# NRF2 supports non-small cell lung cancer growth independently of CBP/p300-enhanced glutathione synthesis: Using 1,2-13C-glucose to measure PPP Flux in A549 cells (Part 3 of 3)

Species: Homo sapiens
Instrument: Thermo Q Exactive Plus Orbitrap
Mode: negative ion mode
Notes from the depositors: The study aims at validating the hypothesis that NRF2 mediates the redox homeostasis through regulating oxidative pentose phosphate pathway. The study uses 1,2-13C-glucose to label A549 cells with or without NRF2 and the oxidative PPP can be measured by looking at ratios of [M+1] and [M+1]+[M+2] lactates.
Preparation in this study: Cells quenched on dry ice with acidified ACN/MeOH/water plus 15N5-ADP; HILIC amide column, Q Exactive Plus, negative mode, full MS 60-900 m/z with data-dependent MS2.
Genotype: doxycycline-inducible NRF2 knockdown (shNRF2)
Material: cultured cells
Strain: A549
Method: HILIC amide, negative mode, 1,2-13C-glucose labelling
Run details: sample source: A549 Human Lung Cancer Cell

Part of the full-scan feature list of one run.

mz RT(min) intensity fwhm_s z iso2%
133.013 11.36 3.0e6 2 - -
119.016 11.36 7.1e5 5 - -
61.017 11.40 4.9e6 3 - -
82.953 11.41 4.3e6 4 - -
133.013 11.42 3.0e6 4 - -
119.016 11.42 7.1e5 2 - -
142.019 11.43 6.3e5 43 - -
82.953 11.44 4.3e6 2 - -
61.017 11.45 5.0e6 2 - -
89.023 11.46 2.0e6 3 - -
61.017 11.46 5.2e6 2 - -
133.013 11.47 2.9e6 2 - -
119.016 11.48 6.6e5 3 - -
84.950 11.48 1.6e6 19 - -
119.034 11.49 5.8e5 1 - -
61.017 11.51 4.8e6 1 - -
133.013 11.52 3.0e6 6 - -
218.006 11.52 3.7e5 212 - -
119.016 11.54 7.1e5 3 - -
61.017 11.57 4.9e6 1 - -
135.020 11.57 4.0e5 5 - -
61.017 11.57 5.1e6 4 - -
119.016 11.58 7.2e5 5 1 -
61.017 11.60 5.2e6 3 - -
61.987 11.60 3.1e6 6 - -
82.953 11.62 4.1e6 1 - -
61.017 11.63 5.1e6 2 - -
119.034 11.68 6.2e5 41 1 -
88.039 11.69 1.5e6 30 - -
82.953 11.70 4.4e6 2 - -
119.016 11.70 6.8e5 1 - -
61.017 11.72 5.2e6 2 - -
135.020 11.72 3.8e5 3 - -
119.016 11.73 7.3e5 3 - -
135.020 11.74 3.4e5 1 - -
82.953 11.76 4.4e6 4 - -
135.020 11.78 3.7e5 5 - -
61.017 11.79 5.1e6 2 - -
111.019 11.80 9.4e5 34 - -
119.016 11.80 7.3e5 5 - -
84.950 11.83 1.6e6 23 - -
133.013 11.84 2.6e6 5 - -
119.016 11.85 6.9e5 2 - -
61.987 11.86 3.0e6 2 - -
61.017 11.87 4.8e6 2 - -
61.987 11.88 2.9e6 1 - -
135.020 11.88 3.7e5 5 - -
61.987 11.89 3.1e6 2 - -
133.013 11.91 2.5e6 4 - -
61.017 11.92 4.9e6 2 - -
61.017 11.93 5.1e6 5 - -
119.016 11.93 7.1e5 8 - -
135.020 11.95 3.6e5 2 - -
61.987 11.96 2.9e6 3 - -
82.953 11.97 4.4e6 5 - -
111.019 11.97 8.6e5 8 - -
133.013 11.98 2.4e6 3 - -
61.987 11.99 2.9e6 1 - -
61.017 12.00 5.0e6 2 - -
135.020 12.01 3.4e5 4 - -
130.086 12.01 5.1e5 48 - -
82.953 12.02 4.4e6 3 - -
142.019 12.03 6.3e5 8 - -
61.987 12.03 3.0e6 3 - -
135.020 12.07 3.3e5 2 - -
119.016 12.09 7.2e5 7 - -
142.019 12.11 6.3e5 5 - -
61.987 12.12 2.9e6 1 - -
119.016 12.13 7.2e5 5 - -
61.987 12.16 3.0e6 4 - -
133.013 12.16 2.5e6 12 - -
111.019 12.16 8.9e5 13 - -
82.953 12.17 4.5e6 11 - -
84.950 12.21 1.6e6 7 - -
119.016 12.26 7.9e5 4 - -
82.953 12.27 4.4e6 3 - -
61.017 12.29 5.2e6 5 - -
133.013 12.29 2.4e6 3 - -
119.016 12.29 7.4e5 3 - -
61.987 12.29 3.1e6 8 - -
82.953 12.30 4.4e6 2 - -
61.017 12.32 5.1e6 3 - -
82.953 12.34 4.4e6 2 - -
135.020 12.35 3.2e5 2 - -
84.950 12.36 1.6e6 9 - -
119.016 12.36 7.4e5 6 - -
82.953 12.36 4.6e6 1 - -
142.019 12.37 7.1e5 24 - -
61.017 12.37 5.0e6 1 - -
61.987 12.37 3.0e6 5 - -
61.017 12.39 4.7e6 1 - -
82.953 12.40 4.5e6 2 - -
112.984 12.42 4.4e5 76 - -
116.971 12.43 3.5e5 38 - -
61.987 12.44 3.1e6 2 - -
119.034 12.45 6.2e5 19 - -
135.020 12.45 3.5e5 2 - -
119.016 12.47 7.5e5 6 - -
61.987 12.48 3.1e6 5 - -
123.901 12.50 5.0e5 63 - -
119.034 12.51 6.4e5 4 - -
82.953 12.52 4.7e6 7 - -
133.013 12.53 2.4e6 15 - -
133.013 12.57 2.4e6 2 - -
61.987 12.57 3.1e6 1 - -
61.987 12.61 2.9e6 1 - -
119.016 12.63 7.2e5 2 - -
123.901 12.63 5.3e5 9 - -
135.020 12.63 3.3e5 4 - -
119.016 12.66 7.2e5 2 - -
82.953 12.67 5.1e6 3 - -
61.987 12.67 3.2e6 5 - -
119.016 12.72 8.0e5 4 - -
119.016 12.75 7.2e5 1 - -
61.987 12.75 3.3e6 3 - -
119.034 12.77 7.8e5 14 - -
61.987 12.78 3.3e6 2 - -
115.039 12.78 6.1e5 82 - -
119.016 12.78 7.9e5 2 - -
91.030 12.81 1.3e6 15 - -
84.950 12.82 2.0e6 23 - -
123.901 12.85 8.6e5 12 - -
311.169 12.87 9.2e5 3 1 -
119.016 12.87 8.6e5 6 - -
325.184 12.88 1.1e6 3 1 6
339.200 12.88 7.2e5 3 1 7
119.016 12.90 9.4e5 3 - -
255.233 12.90 3.7e6 4 1 2
346.260 12.90 5.6e5 4 1 -
123.901 12.91 1.4e6 4 - -
281.249 12.91 6.0e5 4 1 -
89.023 12.93 1.9e6 2 - -
283.264 12.94 4.5e6 5 1 3
61.987 12.97 4.0e6 9 - -
